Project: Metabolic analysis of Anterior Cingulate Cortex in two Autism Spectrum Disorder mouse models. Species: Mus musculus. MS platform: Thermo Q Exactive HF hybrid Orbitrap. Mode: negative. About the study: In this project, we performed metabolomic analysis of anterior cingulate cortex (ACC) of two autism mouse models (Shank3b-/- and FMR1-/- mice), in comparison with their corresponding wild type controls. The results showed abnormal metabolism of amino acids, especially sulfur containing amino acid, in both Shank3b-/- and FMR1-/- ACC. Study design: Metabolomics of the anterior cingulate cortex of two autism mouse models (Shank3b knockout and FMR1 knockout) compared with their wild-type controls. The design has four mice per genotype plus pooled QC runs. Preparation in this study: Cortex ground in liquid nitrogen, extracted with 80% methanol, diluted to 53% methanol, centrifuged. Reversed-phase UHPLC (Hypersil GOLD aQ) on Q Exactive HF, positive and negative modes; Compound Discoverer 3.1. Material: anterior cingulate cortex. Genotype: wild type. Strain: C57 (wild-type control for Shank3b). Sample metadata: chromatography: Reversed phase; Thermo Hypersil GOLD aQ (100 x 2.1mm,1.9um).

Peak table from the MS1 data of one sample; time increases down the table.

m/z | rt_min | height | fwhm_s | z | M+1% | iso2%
214.9065 | 1.16 | 2.5e5 | 3 | - | - | -
182.9975 | 1.16 | 2.3e5 | 3 | - | - | -
173.2419 | 1.16 | 2.1e5 | 4 | - | - | -
330.0452 | 1.16 | 1.7e5 | 3 | - | - | -
282.2527 | 1.16 | 1.3e5 | 32 | - | - | -
475.9909 | 1.16 | 1.1e6 | 3 | - | - | -
326.9903 | 1.16 | 1.0e6 | 4 | - | - | -
378.0137 | 1.16 | 1.0e6 | 3 | - | - | -
216.9200 | 1.16 | 9.9e5 | 3 | - | - | -
476.9599 | 1.16 | 9.6e5 | 3 | - | - | -
336.0018 | 1.16 | 9.4e5 | 3 | - | - | -
299.9431 | 1.16 | 9.3e5 | 3 | - | - | -
599.0987 | 1.16 | 8.9e5 | 4 | - | - | -
335.0042 | 1.16 | 8.5e5 | 3 | - | - | -
288.9504 | 1.16 | 7.0e5 | 3 | - | - | -
321.9860 | 1.16 | 6.6e5 | 3 | - | - | -
272.0182 | 1.16 | 5.8e5 | 3 | - | - | -
348.9717 | 1.16 | 5.6e5 | 3 | - | - | -
140.9771 | 1.16 | 4.6e5 | 3 | - | - | -
455.9267 | 1.16 | 4.5e5 | 4 | - | - | -
171.0070 | 1.16 | 4.4e5 | 4 | - | - | -
368.0601 | 1.16 | 4.4e5 | 4 | - | - | -
241.0125 | 1.16 | 4.3e5 | 5 | - | - | -
247.9716 | 1.16 | 4.2e5 | 4 | - | - | -
258.0390 | 1.16 | 3.9e5 | 4 | - | - | -
275.1256 | 1.16 | 3.3e5 | 3 | - | - | -
617.1093 | 1.16 | 3.2e5 | 4 | - | - | -
350.0175 | 1.16 | 3.1e5 | 5 | - | - | -
261.9873 | 1.16 | 2.9e5 | 3 | - | - | -
189.0522 | 1.16 | 2.1e5 | 3 | - | - | -
303.0133 | 1.16 | 2.0e5 | 4 | - | - | -
343.0768 | 1.17 | 1.2e6 | 4 | - | - | -
230.0078 | 1.17 | 1.1e6 | 4 | - | - | -
333.0602 | 1.17 | 1.1e6 | 4 | - | - | -
357.9486 | 1.17 | 1.0e6 | 3 | - | - | -
295.0318 | 1.17 | 8.7e5 | 3 | - | - | -
209.0309 | 1.17 | 6.0e5 | 5 | - | - | -
214.0341 | 1.17 | 5.0e5 | 4 | - | - | -
363.9827 | 1.17 | 4.7e5 | 3 | - | - | -
205.0359 | 1.17 | 3.0e5 | 3 | - | - | -
133.0277 | 1.17 | 3.0e5 | 3 | - | - | -
498.9401 | 1.17 | 2.9e5 | 4 | - | - | -
256.0448 | 1.17 | 2.5e5 | 5 | - | - | -
116.0075 | 1.17 | 2.5e5 | 6 | - | - | -
406.8857 | 1.17 | 2.2e5 | 3 | - | - | -
309.0476 | 1.19 | 9.9e5 | 3 | - | - | -
281.9794 | 1.19 | 9.6e5 | 4 | - | - | -
267.9636 | 1.19 | 8.6e5 | 3 | - | - | -
317.0406 | 1.19 | 8.5e5 | 3 | - | - | -
228.0496 | 1.19 | 7.5e5 | 4 | - | - | -
613.1419 | 1.19 | 7.2e5 | 4 | - | - | -
331.0561 | 1.19 | 6.6e5 | 3 | - | - | -
405.0513 | 1.19 | 6.2e5 | 2 | - | - | -
277.0385 | 1.19 | 6.0e5 | 4 | - | - | -
275.9453 | 1.19 | 6.0e5 | 3 | - | - | -
289.9458 | 1.19 | 4.4e5 | 5 | - | - | -
250.0317 | 1.19 | 4.3e5 | 6 | - | - | -
384.0386 | 1.19 | 4.0e5 | 3 | - | - | -
447.0637 | 1.19 | 3.9e5 | 4 | - | - | -
236.0160 | 1.19 | 3.5e5 | 3 | - | - | -
339.0217 | 1.19 | 3.4e5 | 3 | - | - | -
353.0380 | 1.19 | 3.2e5 | 3 | - | - | -
160.0620 | 1.19 | 3.1e5 | 4 | - | - | -
228.0648 | 1.19 | 2.9e5 | 3 | - | - | -
231.0629 | 1.19 | 2.8e5 | 3 | - | - | -
117.0198 | 1.19 | 2.8e5 | 7 | - | - | -
313.9631 | 1.19 | 2.6e5 | 3 | - | - | -
302.2930 | 1.19 | 2.3e5 | 4 | - | - | -
196.0232 | 1.19 | 2.2e5 | 5 | - | - | -
463.0376 | 1.19 | 2.1e5 | 4 | - | - | -
145.0979 | 1.19 | 2.1e5 | 7 | - | - | -
245.9716 | 1.19 | 2.1e5 | 3 | - | - | -
204.0050 | 1.20 | 1.2e6 | 3 | - | - | -
287.0092 | 1.20 | 1.2e6 | 4 | - | - | -
379.9005 | 1.20 | 1.1e6 | 3 | - | - | -
295.0018 | 1.20 | 1.0e6 | 4 | - | - | -
165.0410 | 1.20 | 9.7e5 | 4 | - | - | -
132.9007 | 1.20 | 9.5e5 | 3 | - | - | -
321.0383 | 1.20 | 9.0e5 | 4 | 1 | 25 | -
189.9894 | 1.20 | 8.2e5 | 4 | - | - | -
224.9251 | 1.20 | 8.1e5 | 4 | - | - | -
184.0023 | 1.20 | 7.0e5 | 6 | - | - | -
170.9028 | 1.20 | 6.8e5 | 3 | - | - | -
241.9612 | 1.20 | 6.7e5 | 4 | - | - | -
225.9871 | 1.20 | 6.6e5 | 4 | - | - | -
137.8923 | 1.20 | 6.5e5 | 3 | - | - | -
302.9834 | 1.20 | 6.1e5 | 3 | - | - | -
526.8978 | 1.20 | 5.5e5 | 3 | - | - | -
156.9258 | 1.20 | 5.4e5 | 4 | - | - | -
428.9766 | 1.20 | 5.3e5 | 3 | - | - | -
219.9790 | 1.20 | 5.3e5 | 5 | - | - | -
197.9710 | 1.20 | 4.9e5 | 3 | - | - | -
195.0515 | 1.20 | 4.5e5 | 4 | - | - | -
301.0096 | 1.20 | 4.5e5 | 4 | - | - | -
406.0203 | 1.20 | 4.4e5 | 3 | - | - | -
611.1467 | 1.20 | 4.1e5 | 4 | - | - | -
406.9685 | 1.20 | 3.9e5 | 3 | - | - | -
206.0022 | 1.20 | 3.8e5 | 3 | - | - | -
222.0155 | 1.20 | 3.8e5 | 7 | - | - | -
323.0791 | 1.20 | 3.8e5 | 4 | - | - | -
101.0248 | 1.20 | 3.7e5 | 5 | - | - | -
398.9865 | 1.20 | 3.5e5 | 3 | - | - | -
154.0126 | 1.20 | 3.5e5 | 5 | - | - | -
211.9299 | 1.20 | 3.4e5 | 4 | - | - | -
305.0695 | 1.20 | 3.2e5 | 4 | - | - | -
227.9455 | 1.20 | 3.2e5 | 3 | - | - | -
319.9357 | 1.20 | 2.9e5 | 4 | - | - | -
368.9825 | 1.20 | 2.6e5 | 4 | - | - | -
254.0349 | 1.20 | 2.4e5 | 3 | - | - | -
261.9382 | 1.20 | 2.0e5 | 4 | - | - | -
257.9352 | 1.20 | 2.0e5 | 4 | - | - | -
223.9950 | 1.20 | 1.8e5 | 3 | - | - | -
330.9994 | 1.21 | 1.1e6 | 4 | - | - | -
131.0467 | 1.21 | 1.1e6 | 5 | - | - | -
606.0762 | 1.21 | 1.1e6 | 4 | - | - | -
315.0255 | 1.21 | 1.1e6 | 5 | - | - | -
433.9762 | 1.21 | 1.0e6 | 5 | - | - | -
418.0019 | 1.21 | 9.1e5 | 3 | - | - | -
225.0623 | 1.21 | 8.4e5 | 5 | - | - | -
125.0072 | 1.21 | 7.6e5 | 4 | - | - | -
105.0198 | 1.21 | 7.3e5 | 4 | - | - | -
432.0894 | 1.21 | 7.3e5 | 3 | - | - | -
116.9730 | 1.21 | 6.8e5 | 5 | - | - | -
298.0246 | 1.21 | 4.3e5 | 5 | - | - | -
317.8996 | 1.21 | 4.2e5 | 3 | - | - | -
422.9128 | 1.21 | 4.0e5 | 3 | - | - | -
132.9469 | 1.21 | 3.5e5 | 4 | - | - | -
161.9945 | 1.21 | 3.5e5 | 3 | - | - | -
220.9302 | 1.21 | 3.4e5 | 5 | - | - | -
108.9023 | 1.21 | 3.3e5 | 3 | - | - | -
125.0048 | 1.21 | 3.0e5 | 4 | - | - | -
388.9580 | 1.21 | 2.9e5 | 5 | - | - | -
163.0254 | 1.21 | 2.7e5 | 3 | - | - | -
106.9812 | 1.21 | 2.5e5 | 4 | - | - | -
276.0167 | 1.21 | 2.4e5 | 3 | - | - | -
210.9320 | 1.21 | 2.0e5 | 3 | - | - | -
402.8970 | 1.21 | 1.9e5 | 5 | - | - | -
288.9756 | 1.22 | 8.5e5 | 4 | - | - | -
445.0545 | 1.22 | 8.5e5 | 4 | - | - | -
245.0438 | 1.22 | 7.6e5 | 4 | - | - | -
205.0181 | 1.22 | 6.6e5 | 3 | - | - | -
199.9375 | 1.22 | 6.2e5 | 3 | - | - | -
314.0980 | 1.22 | 5.2e5 | 4 | - | - | -
346.9734 | 1.22 | 4.1e5 | 3 | - | - | -
300.0822 | 1.22 | 3.7e5 | 4 | - | - | -
439.0563 | 1.22 | 3.2e5 | 4 | - | - | -
427.9929 | 1.22 | 3.1e5 | 4 | - | - | -
507.9079 | 1.22 | 2.9e5 | 3 | - | - | -
214.0497 | 1.22 | 2.7e5 | 3 | - | - | -
160.0153 | 1.22 | 2.3e5 | 4 | - | - | -
118.9699 | 1.22 | 2.1e5 | 4 | - | - | -
265.0211 | 1.24 | 9.2e5 | 4 | 1 | 14 | -
218.9951 | 1.24 | 8.5e5 | 4 | - | - | -
329.0881 | 1.24 | 8.3e5 | 4 | - | - | -
272.0870 | 1.24 | 7.6e5 | 4 | - | - | -
251.0327 | 1.24 | 6.9e5 | 4 | - | - | -
265.0485 | 1.24 | 6.3e5 | 3 | - | - | -
124.9919 | 1.24 | 5.5e5 | 4 | - | - | -
325.1265 | 1.24 | 5.5e5 | 3 | - | - | -
280.9956 | 1.24 | 5.2e5 | 4 | - | - | -
267.0074 | 1.24 | 3.6e5 | 6 | - | - | -
270.1078 | 1.24 | 3.3e5 | 4 | - | - | -
330.0720 | 1.24 | 3.2e5 | 4 | - | - | -
352.0537 | 1.24 | 3.2e5 | 4 | - | - | -
256.0922 | 1.24 | 3.1e5 | 5 | - | - | -
288.0614 | 1.24 | 2.8e5 | 3 | - | - | -
235.0379 | 1.24 | 2.5e5 | 3 | - | - | -
146.0590 | 1.24 | 2.3e5 | 7 | - | - | -
249.0538 | 1.24 | 2.2e5 | 3 | - | - | -
336.0797 | 1.24 | 2.1e5 | 4 | - | - | -
271.1039 | 1.25 | 8.7e5 | 7 | - | - | -
286.1030 | 1.25 | 5.9e5 | 4 | - | - | -
162.9576 | 1.25 | 5.2e5 | 4 | - | - | -
224.9585 | 1.25 | 5.2e5 | 4 | - | - | -
148.9806 | 1.25 | 4.4e5 | 3 | - | - | -
309.0691 | 1.25 | 3.6e5 | 6 | - | - | -
213.0500 | 1.25 | 3.6e5 | 6 | - | - | -
296.0165 | 1.25 | 3.3e5 | 3 | - | - | -
281.0228 | 1.25 | 3.1e5 | 6 | - | - | -
202.0128 | 1.25 | 3.1e5 | 5 | - | - | -
302.0768 | 1.25 | 3.0e5 | 3 | - | - | -
131.0830 | 1.25 | 2.6e5 | 35 | - | - | -
279.0166 | 1.25 | 1.9e5 | 6 | - | - | -
390.1031 | 1.25 | 1.9e5 | 4 | - | - | -
191.9953 | 1.25 | 1.7e5 | 4 | - | - | -
172.0024 | 1.25 | 1.6e5 | 5 | - | - | -
472.0398 | 1.25 | 1.4e5 | 3 | - | - | -
205.9637 | 1.27 | 1.0e6 | 5 | - | - | -
200.0337 | 1.27 | 8.7e5 | 7 | - | - | -
186.0390 | 1.27 | 7.5e5 | 6 | - | - | -
158.0077 | 1.27 | 7.2e5 | 4 | - | - | -
246.0392 | 1.27 | 6.7e5 | 4 | - | - | -
294.0297 | 1.27 | 5.7e5 | 7 | - | - | -
181.0724 | 1.27 | 5.6e5 | 6 | - | - | -
216.0287 | 1.27 | 5.1e5 | 5 | - | - | -
283.0419 | 1.27 | 4.7e5 | 3 | - | - | -
140.9871 | 1.27 | 4.4e5 | 3 | - | - | -
230.0444 | 1.27 | 4.3e5 | 4 | - | - | -
232.0236 | 1.27 | 4.0e5 | 4 | - | - | -
303.9886 | 1.27 | 3.9e5 | 6 | - | - | -
204.9657 | 1.27 | 3.4e5 | 4 | - | - | -
288.0142 | 1.27 | 2.6e5 | 6 | - | - | -
328.9434 | 1.27 | 2.5e5 | 3 | - | - | -
167.0444 | 1.27 | 2.4e5 | 5 | - | - | -
174.0891 | 1.27 | 2.4e5 | 4 | - | - | -
416.0026 | 1.27 | 2.2e5 | 3 | - | - | -
220.1197 | 1.27 | 2.1e5 | 3 | - | - | -
450.9858 | 1.27 | 1.7e5 | 4 | - | - | -
287.9672 | 1.27 | 1.7e5 | 3 | - | - | -
282.9586 | 1.27 | 1.3e5 | 3 | - | - | -
282.0371 | 1.27 | 1.3e5 | 3 | - | - | -
253.0312 | 1.27 | 7.2e5 | 5 | - | - | -
351.0087 | 1.27 | 6.0e5 | 4 | - | - | -
269.0052 | 1.27 | 5.9e5 | 5 | - | - | -
448.9862 | 1.27 | 5.0e5 | 4 | - | - | -
366.9825 | 1.27 | 4.5e5 | 6 | - | - | -
433.0123 | 1.27 | 4.3e5 | 6 | - | - | -
407.0463 | 1.27 | 4.1e5 | 4 | - | - | -
335.0347 | 1.27 | 4.0e5 | 5 | - | - | -
464.9600 | 1.27 | 3.6e5 | 3 | - | - | -
325.0430 | 1.27 | 3.5e5 | 6 | - | - | -
298.9325 | 1.27 | 3.4e5 | 7 | - | - | -
186.0180 | 1.27 | 3.3e5 | 7 | - | - | -
127.9970 | 1.27 | 3.3e5 | 13 | - | - | -
423.0202 | 1.27 | 3.2e5 | 5 | - | - | -
401.9657 | 1.27 | 3.1e5 | 4 | - | - | -
381.0191 | 1.27 | 3.0e5 | 3 | - | - | -
483.9694 | 1.27 | 2.8e5 | 4 | - | - | -
385.9919 | 1.27 | 2.8e5 | 4 | - | - | -
505.0233 | 1.27 | 2.7e5 | 3 | - | - | -
172.9864 | 1.27 | 2.7e5 | 4 | - | - | -
478.9971 | 1.27 | 2.5e5 | 3 | - | - | -
189.0001 | 1.27 | 2.3e5 | 3 | - | - | -
139.9851 | 1.27 | 2.3e5 | 6 | - | - | -
499.9430 | 1.27 | 2.1e5 | 3 | - | - | -
546.9634 | 1.27 | 2.1e5 | 3 | - | - | -
364.0406 | 1.27 | 2.0e5 | 3 | - | - | -
520.9973 | 1.27 | 1.9e5 | 3 | - | - | -
229.0261 | 1.27 | 1.9e5 | 676 | - | - | -
262.0011 | 1.27 | 1.7e5 | 3 | - | - | -
462.0180 | 1.27 | 1.6e5 | 6 | - | - | -
266.0629 | 1.27 | 1.6e5 | 3 | - | - | -
341.0170 | 1.27 | 1.5e5 | 4 | - | - | -
151.0617 | 1.29 | 3.4e5 | 5 | - | - | -
396.9098 | 1.29 | 2.2e5 | 12 | - | - | -
141.0091 | 1.29 | 1.9e5 | 10 | - | - | -
310.1153 | 1.30 | 8.7e5 | 6 | - | - | -
422.0573 | 1.30 | 3.5e5 | 3 | - | - | -
188.0213 | 1.30 | 3.4e5 | 3 | - | - | -
247.0636 | 1.30 | 2.6e5 | 3 | - | - | -
337.0546 | 1.30 | 1.9e5 | 3 | - | - | -
198.0501 | 1.32 | 1.1e6 | 5 | - | - | -
561.0722 | 1.32 | 1.1e6 | 5 | - | - | -
365.1175 | 1.32 | 1.0e6 | 3 | - | - | -
241.0926 | 1.32 | 9.8e5 | 3 | - | - | -
577.0461 | 1.32 | 9.7e5 | 4 | - | - | -
397.0655 | 1.32 | 9.6e5 | 5 | - | - | -
250.0216 | 1.32 | 8.5e5 | 5 | - | - | -
495.0432 | 1.32 | 8.4e5 | 5 | - | - | -
170.0440 | 1.32 | 7.5e5 | 9 | - | - | -
474.0499 | 1.32 | 7.4e5 | 5 | - | - | -
256.0235 | 1.32 | 6.7e5 | 3 | - | - | -
214.0243 | 1.32 | 6.3e5 | 5 | - | - | -
376.0724 | 1.32 | 6.0e5 | 5 | - | - | -
265.9957 | 1.32 | 5.8e5 | 5 | - | - | -
545.0983 | 1.32 | 5.7e5 | 5 | - | - | -
255.1082 | 1.32 | 5.2e5 | 4 | - | - | -
225.1000 | 1.32 | 4.7e5 | 17 | - | - | -
643.0755 | 1.32 | 4.5e5 | 4 | - | - | -
675.0236 | 1.32 | 3.7e5 | 4 | - | - | -
199.0455 | 1.32 | 3.0e5 | 3 | - | - | -
347.9989 | 1.32 | 3.0e5 | 6 | - | - | -
307.1145 | 1.32 | 2.8e5 | 5 | - | - | -
271.0822 | 1.32 | 2.4e5 | 5 | - | - | -
344.9786 | 1.32 | 2.3e5 | 5 | - | - | -
329.0047 | 1.32 | 2.2e5 | 5 | - | - | -
224.0659 | 1.32 | 2.1e5 | 3 | - | - | -
280.1044 | 1.32 | 1.9e5 | 5 | - | - | -
394.0043 | 1.32 | 1.8e5 | 5 | - | - | -
556.0528 | 1.32 | 1.7e5 | 5 | - | - | -
574.0257 | 1.32 | 1.7e5 | 4 | - | - | -
213.0631 | 1.32 | 1.7e5 | 4 | - | - | -
343.9811 | 1.32 | 1.7e5 | 5 | - | - | -
476.0497 | 1.32 | 1.2e5 | 4 | - | - | -
267.1081 | 1.33 | 1.2e6 | 3 | - | - | -
505.9977 | 1.33 | 1.2e6 | 6 | - | - | -
154.0628 | 1.33 | 1.1e6 | 8 | - | - | -
423.9946 | 1.33 | 9.1e5 | 5 | - | - | -
239.1156 | 1.33 | 8.6e5 | 7 | - | - | -
247.0015 | 1.33 | 7.8e5 | 5 | - | - | -
326.0172 | 1.33 | 7.6e5 | 5 | - | - | -
295.0342 | 1.33 | 6.4e5 | 3 | - | - | -
572.0270 | 1.33 | 5.4e5 | 5 | - | - | -
659.0499 | 1.33 | 5.2e5 | 4 | - | - | -
477.0419 | 1.33 | 4.3e5 | 4 | - | - | -
246.0036 | 1.33 | 4.3e5 | 5 | - | - | -
521.9717 | 1.33 | 3.7e5 | 6 | - | - | -
351.1531 | 1.33 | 3.4e5 | 4 | - | - | -
244.9746 | 1.33 | 3.3e5 | 9 | - | - | -
757.0282 | 1.33 | 3.1e5 | 4 | - | - | -
152.0446 | 1.33 | 3.0e5 | 5 | - | - | -
426.9819 | 1.33 | 3.0e5 | 5 | - | - | -
291.0078 | 1.33 | 2.9e5 | 10 | - | - | -
204.9796 | 1.33 | 2.8e5 | 5 | - | - | -
243.9766 | 1.33 | 2.8e5 | 7 | - | - | -
741.0534 | 1.33 | 2.4e5 | 4 | - | - | -
332.0251 | 1.33 | 2.2e5 | 5 | - | - | -
168.0186 | 1.33 | 2.2e5 | 5 | - | - | -
298.1505 | 1.33 | 2.1e5 | 4 | - | - | -
442.9561 | 1.33 | 2.0e5 | 6 | - | - | -
476.0076 | 1.33 | 1.8e5 | 5 | - | - | -
491.9822 | 1.33 | 1.7e5 | 5 | - | - | -
445.9763 | 1.33 | 1.7e5 | 6 | - | - | -
314.1246 | 1.33 | 1.6e5 | 4 | - | - | -
296.0273 | 1.33 | 1.6e5 | 5 | - | - | -
589.9996 | 1.33 | 1.5e5 | 5 | - | - | -
212.0337 | 1.35 | 9.3e5 | 4 | - | - | -
588.0011 | 1.35 | 6.4e5 | 6 | - | - | -
603.9752 | 1.35 | 5.1e5 | 6 | - | - | -
141.0477 | 1.35 | 4.9e5 | 6 | - | - | -
220.0833 | 1.35 | 4.3e5 | 6 | - | - | -
685.9788 | 1.35 | 3.2e5 | 6 | - | - | -
291.0168 | 1.35 | 3.0e5 | 4 | - | - | -
670.0045 | 1.35 | 2.8e5 | 6 | - | - | -
507.9966 | 1.35 | 2.8e5 | 5 | - | - | -
119.0354 | 1.35 | 2.7e5 | 6 | - | - | -
487.9968 | 1.35 | 2.4e5 | 4 | - | - | -
404.9993 | 1.35 | 2.1e5 | 9 | - | - | -
701.9525 | 1.35 | 2.0e5 | 6 | - | - | -
503.9710 | 1.35 | 1.8e5 | 4 | - | - | -
363.9729 | 1.35 | 1.8e5 | 5 | - | - | -
224.0240 | 1.35 | 1.7e5 | 13 | - | - | -
783.9551 | 1.35 | 1.6e5 | 5 | - | - | -
619.9488 | 1.35 | 1.6e5 | 6 | - | - | -
392.0150 | 1.35 | 1.6e5 | 4 | - | - | -
654.0300 | 1.35 | 1.6e5 | 6 | - | - | -
430.0023 | 1.35 | 1.6e5 | 8 | - | - | -
584.9806 | 1.35 | 1.5e5 | 7 | - | - | -
441.9580 | 1.35 | 1.1e5 | 4 | - | - | -
167.0216 | 1.36 | 6.5e5 | 3 | - | - | -
223.0829 | 1.36 | 5.5e5 | 5 | - | - | -
185.0437 | 1.36 | 4.8e5 | 4 | - | - | -
362.0516 | 1.36 | 3.6e5 | 4 | - | - | -
143.0216 | 1.36 | 3.3e5 | 15 | - | - | -
141.0107 | 1.36 | 2.7e5 | 8 | - | - | -
502.9769 | 1.36 | 2.2e5 | 11 | - | - | -
205.0358 | 1.36 | 1.8e5 | 6 | - | - | -
455.0864 | 1.36 | 1.8e5 | 4 | - | - | -
156.9834 | 1.36 | 1.4e5 | 5 | - | - | -
129.0198 | 1.38 | 1.2e6 | 6 | - | - | -
173.0097 | 1.38 | 8.6e5 | 7 | - | - | -
130.0515 | 1.38 | 7.5e5 | 4 | - | - | -
233.0309 | 1.38 | 7.3e5 | 5 | - | - | -
178.0185 | 1.38 | 6.6e5 | 4 | - | - | -
142.9991 | 1.38 | 5.8e5 | 5 | - | - | -
341.1098 | 1.38 | 5.7e5 | 4 | - | - | -
382.1014 | 1.38 | 5.2e5 | 4 | - | - | -
387.0271 | 1.38 | 5.1e5 | 9 | - | - | -
145.0148 | 1.38 | 3.9e5 | 8 | - | - | -
103.0404 | 1.38 | 3.1e5 | 4 | - | - | -
450.9674 | 1.38 | 2.9e5 | 5 | - | - | -
352.9900 | 1.38 | 2.8e5 | 5 | - | - | -
255.0127 | 1.38 | 2.8e5 | 5 | - | - | -
270.9869 | 1.38 | 2.8e5 | 4 | - | - | -
196.9865 | 1.38 | 2.7e5 | 6 | - | - | -
111.0092 | 1.38 | 2.5e5 | 6 | - | - | -
163.0618 | 1.38 | 2.3e5 | 5 | - | - | -
157.0268 | 1.38 | 2.2e5 | 15 | - | - | -
434.9934 | 1.38 | 1.9e5 | 4 | - | - | -
173.0938 | 1.38 | 1.9e5 | 4 | - | - | -
181.0127 | 1.38 | 1.8e5 | 4 | - | - | -
368.9639 | 1.38 | 1.8e5 | 4 | - | - | -
243.0628 | 1.38 | 1.6e5 | 4 | - | - | -
256.9664 | 1.38 | 1.3e5 | 9 | - | - | -
532.9701 | 1.38 | 1.2e5 | 4 | - | - | -
810.8838 | 1.38 | 1.0e5 | 5 | - | - | -
112.9873 | 1.38 | 9.9e4 | 7 | - | - | -
500.9785 | 1.39 | 1.1e6 | 7 | - | - | -
214.0493 | 1.39 | 1.1e6 | 9 | - | - | -
614.9299 | 1.39 | 6.7e5 | 7 | 1 | 17 | 35
582.9818 | 1.39 | 4.5e5 | 7 | - | - | -
306.9821 | 1.39 | 4.3e5 | 9 | - | - | -
630.9040 | 1.39 | 3.7e5 | 7 | 1 | 23 | 39
696.9339 | 1.39 | 2.9e5 | 9 | - | - | -
212.0546 | 1.39 | 2.7e5 | 5 | - | - | -
224.9788 | 1.39 | 2.7e5 | 9 | - | - | -
680.9597 | 1.39 | 2.6e5 | 7 | - | - | -
594.9376 | 1.39 | 2.5e5 | 9 | - | - | -
712.9079 | 1.39 | 2.3e5 | 7 | - | - | -
209.0048 | 1.39 | 2.3e5 | 13 | - | - | -
388.9853 | 1.39 | 2.2e5 | 8 | - | - | -
476.0327 | 1.39 | 2.1e5 | 5 | - | - | -
579.9618 | 1.39 | 2.0e5 | 9 | 1 | 35 | -
378.0560 | 1.39 | 2.0e5 | 5 | - | - | -
502.9364 | 1.39 | 1.9e5 | 7 | - | - | -
228.0857 | 1.39 | 1.9e5 | 4 | - | - | -
338.9303 | 1.39 | 1.9e5 | 7 | - | - | -
466.9409 | 1.39 | 1.7e5 | 6 | - | - | -
412.8838 | 1.39 | 1.6e5 | 15 | - | - | -
778.9370 | 1.39 | 1.2e5 | 4 | - | - | -
